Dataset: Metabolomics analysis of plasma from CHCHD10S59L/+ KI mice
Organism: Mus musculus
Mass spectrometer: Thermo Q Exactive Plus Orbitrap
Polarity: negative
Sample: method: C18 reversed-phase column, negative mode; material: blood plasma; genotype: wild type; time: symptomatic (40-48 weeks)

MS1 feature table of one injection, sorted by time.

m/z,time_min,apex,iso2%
482.790,0.02,8.8e5,-
408.789,0.02,7.1e5,-
554.719,0.02,5.5e5,-
424.784,0.02,3.8e5,-
484.790,0.02,2.3e5,-
309.866,0.02,1.9e5,-
480.794,0.02,1.6e5,-
280.869,0.02,2.3e5,-
421.798,0.02,2.1e5,-
362.876,0.09,2.3e5,-
164.835,0.14,1.9e5,-
162.838,0.15,5.6e5,-
136.871,0.16,1.8e5,-
160.841,0.17,5.6e5,-
172.829,0.25,2.3e5,38
168.835,0.27,2.8e5,-
170.833,0.28,4.2e5,-
118.932,0.29,1.8e5,-
290.854,0.30,3.0e5,-
163.897,0.33,1.6e5,-
117.918,0.34,3.1e5,-
100.925,0.34,2.1e5,-
161.893,0.36,2.0e5,-
162.893,0.38,5.0e5,-
118.932,0.38,4.2e5,-
164.895,0.38,2.0e5,-
306.860,0.39,1.9e5,-
158.892,0.41,2.1e5,-
117.924,0.41,1.6e5,-
156.894,0.41,2.9e5,-
136.891,0.43,4.4e5,-
257.857,0.43,2.9e5,-
241.883,0.44,2.4e5,-
145.923,0.45,3.4e5,-
100.925,0.46,2.6e5,-
218.854,0.47,3.0e5,-
203.845,0.47,1.8e5,-
233.947,0.47,2.6e5,-
199.851,0.48,1.9e5,-
192.928,0.50,5.7e5,-
205.936,0.50,5.2e5,-
216.853,0.50,4.3e5,-
90.932,0.50,8.4e5,-
233.931,0.50,7.1e5,-
179.936,0.50,6.1e5,-
194.924,0.50,1.9e5,-
350.859,0.51,4.9e5,-
356.831,0.51,3.0e5,-
251.822,0.51,2.4e5,-
348.860,0.52,2.8e5,-
161.925,0.52,2.4e5,-
469.782,0.52,2.4e5,-
100.932,0.52,2.1e5,-
395.781,0.52,1.8e5,-
173.871,0.52,1.7e5,-
160.892,0.53,3.4e5,-
159.893,0.53,3.5e5,-
205.861,0.53,2.4e5,-
239.903,0.54,8.1e5,-
189.850,0.54,4.5e5,-
100.925,0.54,2.5e5,-
379.779,0.54,1.7e5,-
262.851,0.54,5.3e5,-
200.858,0.54,2.5e5,-
329.839,0.54,1.7e5,-
233.856,0.55,3.6e5,-
441.787,0.56,2.1e5,-
208.935,0.57,2.6e5,-
191.846,0.57,1.8e5,-
205.839,0.57,2.4e5,-
207.836,0.57,2.0e5,-
224.861,0.57,2.0e5,-
311.834,0.58,2.6e5,-
413.792,0.58,2.0e5,-
259.872,0.58,1.7e5,-
278.854,0.58,8.2e5,-
324.859,0.58,6.4e5,-
163.941,0.58,5.9e5,-
118.932,0.58,4.6e5,-
217.861,0.58,3.9e5,-
287.776,0.58,3.1e5,-
257.914,0.58,2.4e5,-
376.784,0.58,1.9e5,-
156.894,0.59,3.2e5,-
116.940,0.59,1.8e5,-
420.842,0.60,1.9e5,-
146.923,0.60,3.6e5,-
381.787,0.60,2.4e5,-
187.850,0.60,1.8e5,-
309.857,0.61,1.1e6,-
378.779,0.61,1.0e6,-
259.856,0.61,4.8e5,-
311.852,0.61,4.2e5,-
500.785,0.61,3.2e5,-
285.909,0.61,3.5e5,-
342.825,0.61,3.3e5,-
92.928,0.61,3.3e5,-
315.864,0.61,2.0e5,-
237.930,0.62,2.2e5,-
391.810,0.63,4.1e5,-
347.837,0.63,3.1e5,-
508.737,0.63,2.3e5,-
439.815,0.63,1.8e5,-
482.812,0.64,5.3e5,-
281.855,0.64,1.6e5,-
148.949,0.64,3.5e5,-
389.887,0.64,3.4e5,29
363.815,0.64,3.0e5,-
131.983,0.64,1.9e5,-
230.909,0.65,9.2e5,15
466.835,0.65,2.7e5,-
324.883,0.65,2.5e5,-
612.771,0.65,1.9e5,-
454.818,0.65,1.7e5,-
318.817,0.65,1.7e5,-
164.926,0.65,1.0e6,-
330.839,0.65,7.8e5,10
322.887,0.65,7.0e5,-
535.823,0.65,5.8e5,20
564.831,0.65,5.0e5,-
308.907,0.65,5.0e5,-
532.875,0.65,4.9e5,21
314.862,0.65,4.8e5,-
200.880,0.65,4.7e5,-
551.800,0.65,4.5e5,-
278.908,0.65,4.2e5,45
360.867,0.65,3.8e5,22
452.845,0.65,3.1e5,-
247.886,0.65,3.0e5,-
519.845,0.65,2.7e5,31
444.820,0.65,2.6e5,-
184.903,0.65,2.5e5,-
438.864,0.65,2.4e5,-
460.798,0.65,2.2e5,-
333.895,0.65,1.9e5,-
376.845,0.65,1.9e5,-
665.781,0.65,1.8e5,-
422.887,0.65,1.7e5,-
363.889,0.65,1.7e5,-
328.895,0.65,1.7e5,-
431.789,0.65,1.7e5,-
681.758,0.65,1.6e5,-
548.853,0.66,7.8e5,18
178.948,0.66,6.5e5,-
114.987,0.66,6.0e5,17
218.982,0.66,4.1e5,-
320.887,0.66,3.3e5,-
166.924,0.66,3.3e5,-
157.862,0.66,2.5e5,-
292.930,0.66,2.4e5,-
262.931,0.66,2.0e5,-
244.964,0.66,1.8e5,-
136.931,0.66,1.7e5,-
150.946,0.66,1.6e5,-
159.978,0.66,1.1e6,-
215.868,0.66,1.0e6,-
217.865,0.66,7.1e5,-
486.882,0.66,6.8e5,-
502.860,0.66,6.8e5,-
197.902,0.66,5.8e5,-
118.965,0.66,5.4e5,-
227.894,0.66,3.6e5,-
616.841,0.66,3.5e5,-
470.905,0.66,2.9e5,-
132.980,0.66,2.5e5,-
199.899,0.66,2.2e5,-
603.810,0.66,2.2e5,-
619.788,0.66,2.2e5,-
159.859,0.66,1.8e5,-
113.925,0.67,9.5e5,-
173.926,0.67,7.5e5,-
359.872,0.67,7.0e5,-
268.869,0.67,5.8e5,-
343.894,0.67,4.1e5,-
489.830,0.67,4.1e5,-
473.852,0.67,3.7e5,-
433.874,0.67,3.5e5,-
340.947,0.67,2.6e5,-
398.826,0.67,2.4e5,-
336.856,0.67,2.3e5,-
133.923,0.67,2.3e5,-
388.877,0.67,2.1e5,-
130.965,0.67,2.1e5,-
329.839,0.67,1.9e5,-
382.850,0.67,1.9e5,-
390.875,0.67,1.8e5,-
424.912,0.67,1.0e6,-
508.876,0.67,9.2e5,-
576.863,0.67,8.1e5,-
492.899,0.67,6.0e5,-
524.851,0.67,5.3e5,-
427.859,0.67,5.3e5,-
560.887,0.67,4.5e5,-
456.864,0.67,4.4e5,-
408.934,0.67,4.1e5,-
411.882,0.67,3.7e5,-
495.846,0.67,2.9e5,-
102.987,0.67,2.5e5,-
563.833,0.67,2.3e5,-
443.833,0.67,1.8e5,-
303.914,0.67,1.8e5,-
404.843,0.67,1.8e5,-
442.883,0.67,1.8e5,-
501.863,0.67,1.8e5,-
488.829,0.67,1.6e5,-
371.901,0.68,9.3e5,-
430.929,0.68,7.8e5,-
184.915,0.68,5.7e5,-
592.838,0.68,5.5e5,-
644.850,0.68,5.4e5,-
660.825,0.68,5.3e5,-
498.917,0.68,4.5e5,-
728.812,0.68,3.8e5,-
712.837,0.68,3.5e5,-
297.901,0.68,3.2e5,-
328.904,0.68,3.0e5,-
420.842,0.68,2.9e5,-
628.874,0.68,2.5e5,-
507.877,0.68,2.5e5,-
744.786,0.68,2.4e5,-
812.771,0.68,2.4e5,-
608.812,0.68,2.3e5,-
796.797,0.68,2.2e5,-
676.799,0.68,2.1e5,-
260.917,0.68,1.9e5,-
342.873,0.68,1.7e5,-
666.842,0.68,1.0e6,17
326.905,0.68,9.6e5,-
582.880,0.68,8.8e5,-
650.867,0.68,5.6e5,-
258.918,0.68,4.3e5,-
439.889,0.68,4.2e5,-
387.876,0.68,4.1e5,-
455.863,0.68,3.9e5,-
102.956,0.68,3.4e5,-
718.855,0.68,3.1e5,-
802.817,0.68,3.1e5,25
381.862,0.68,3.0e5,-
566.904,0.68,3.0e5,-
412.865,0.68,2.3e5,-
523.850,0.68,2.2e5,-
517.837,0.68,2.1e5,-
358.847,0.68,2.0e5,-
274.886,0.68,2.0e5,-
398.886,0.68,1.8e5,-
786.843,0.68,1.8e5,-
238.932,0.68,1.8e5,-
343.906,0.68,1.7e5,-
426.835,0.68,1.7e5,-
682.817,0.68,8.9e5,20
734.830,0.68,6.5e5,-
750.804,0.68,6.5e5,-
818.791,0.68,4.6e5,25
548.840,0.68,2.5e5,-
464.877,0.68,2.4e5,-
449.850,0.68,2.1e5,-
752.803,0.68,2.1e5,-
836.765,0.68,1.6e5,-
546.842,0.69,1.0e6,-
614.829,0.69,1.0e6,26
724.873,0.69,2.1e5,-
761.800,0.69,2.0e5,-
727.808,0.69,1.9e5,-
753.812,0.69,1.9e5,-
719.819,0.69,1.6e5,-
588.898,0.69,8.4e5,-
478.854,0.69,7.3e5,-
410.867,0.69,6.4e5,-
698.791,0.69,5.9e5,-
766.778,0.69,5.5e5,36
630.803,0.69,4.8e5,-
562.815,0.69,3.6e5,-
656.886,0.69,3.3e5,-
795.793,0.69,2.5e5,-
837.773,0.69,2.2e5,-
829.787,0.69,1.9e5,-
700.789,0.69,1.9e5,-
845.761,0.69,1.8e5,-
632.801,0.69,1.8e5,-
824.809,0.70,8.0e5,-
740.848,0.70,7.6e5,-
537.888,0.70,5.5e5,-
834.765,0.70,4.1e5,-
850.738,0.70,2.0e5,-
787.807,0.70,1.8e5,-
494.827,0.70,1.8e5,-
803.780,0.70,1.7e5,-
714.840,0.70,1.6e5,-
578.788,0.70,1.6e5,-
714.764,0.70,2.8e5,-
782.752,0.70,2.5e5,-
811.768,0.70,1.8e5,-
112.952,0.70,1.8e5,-
769.786,0.71,2.1e5,-
790.814,0.71,2.0e5,-
646.777,0.71,1.8e5,-
453.927,0.71,3.2e5,-
808.836,0.71,3.1e5,-
743.781,0.72,1.6e5,-
833.796,0.72,1.6e5,-
112.996,0.73,6.2e5,-
841.285,0.73,2.2e5,-
854.747,0.73,1.8e5,-
112.973,0.73,6.9e5,-
798.802,0.73,3.6e5,-
849.272,0.73,1.6e5,-
764.809,0.73,4.4e5,-
842.783,0.73,3.6e5,-
639.823,0.73,2.7e5,-
84.989,0.73,2.6e5,-
765.310,0.73,1.7e5,-
781.783,0.74,5.8e5,-
722.827,0.74,2.6e5,-
866.788,0.74,2.1e5,-
705.310,0.74,1.9e5,-
755.278,0.74,1.9e5,-
707.810,0.74,1.8e5,-
738.801,0.74,6.5e5,-
823.763,0.74,5.9e5,-
266.939,0.74,4.0e5,-
865.246,0.74,2.8e5,-
214.919,0.74,1.8e5,-
501.849,0.75,9.9e5,-
831.750,0.75,5.4e5,-
673.863,0.75,2.4e5,-
779.736,0.75,2.2e5,-
797.257,0.75,2.1e5,-
807.291,0.75,2.1e5,-
679.800,0.75,2.0e5,-
114.989,0.75,9.9e5,-
705.811,0.75,7.6e5,-
796.757,0.75,7.2e5,-
773.797,0.75,7.1e5,-
797.757,0.75,6.9e5,-
538.884,0.75,4.9e5,-
730.815,0.75,4.7e5,-
846.724,0.75,4.1e5,-
669.771,0.75,3.2e5,-
798.258,0.75,2.7e5,-
823.266,0.75,2.7e5,-
789.271,0.75,2.5e5,-
464.806,0.75,2.1e5,-
572.830,0.75,1.9e5,-
864.744,0.76,6.8e5,37
762.763,0.76,6.7e5,-
848.770,0.76,6.3e5,22
812.730,0.76,4.9e5,-
757.825,0.76,3.3e5,-
739.304,0.76,2.7e5,-
832.796,0.76,2.5e5,-
662.827,0.76,2.2e5,-
808.743,0.76,2.0e5,-
866.244,0.76,2.0e5,-
640.819,0.76,1.8e5,-
695.774,0.76,1.7e5,-
436.855,0.76,1.7e5,-
814.733,0.76,1.7e5,-
824.717,0.76,1.6e5,-
822.763,0.76,8.8e5,-
746.789,0.76,7.8e5,26
712.795,0.76,5.8e5,-
839.737,0.76,5.0e5,-
768.703,0.76,3.8e5,-
606.872,0.76,3.4e5,-
686.788,0.76,2.7e5,-
382.842,0.76,2.7e5,-
778.737,0.76,2.6e5,-
815.278,0.76,2.6e5,-
724.780,0.76,2.5e5,-
824.764,0.76,2.5e5,-
520.816,0.76,2.3e5,-
854.710,0.76,2.2e5,-
781.285,0.76,2.1e5,-
855.711,0.76,2.1e5,-
770.702,0.76,1.7e5,-
713.297,0.76,1.7e5,-
694.776,0.76,1.6e5,-
670.767,0.77,1.0e6,-
814.776,0.77,8.2e5,16
774.795,0.77,7.9e5,-
754.776,0.77,7.7e5,19
830.751,0.77,7.6e5,-
838.737,0.77,5.6e5,-
836.691,0.77,5.5e5,-
616.755,0.77,5.0e5,-
728.770,0.77,4.7e5,-
771.749,0.77,4.2e5,-
534.791,0.77,4.1e5,-
686.741,0.77,4.0e5,-
770.750,0.77,4.0e5,-
729.769,0.77,3.5e5,-
758.822,0.77,3.2e5,-
678.802,0.77,3.0e5,-
763.265,0.77,2.6e5,-
656.792,0.77,2.6e5,-
173.104,0.77,2.3e5,-
838.691,0.77,2.3e5,-
670.814,0.77,2.2e5,-
618.753,0.77,2.1e5,-
674.861,0.77,1.8e5,-
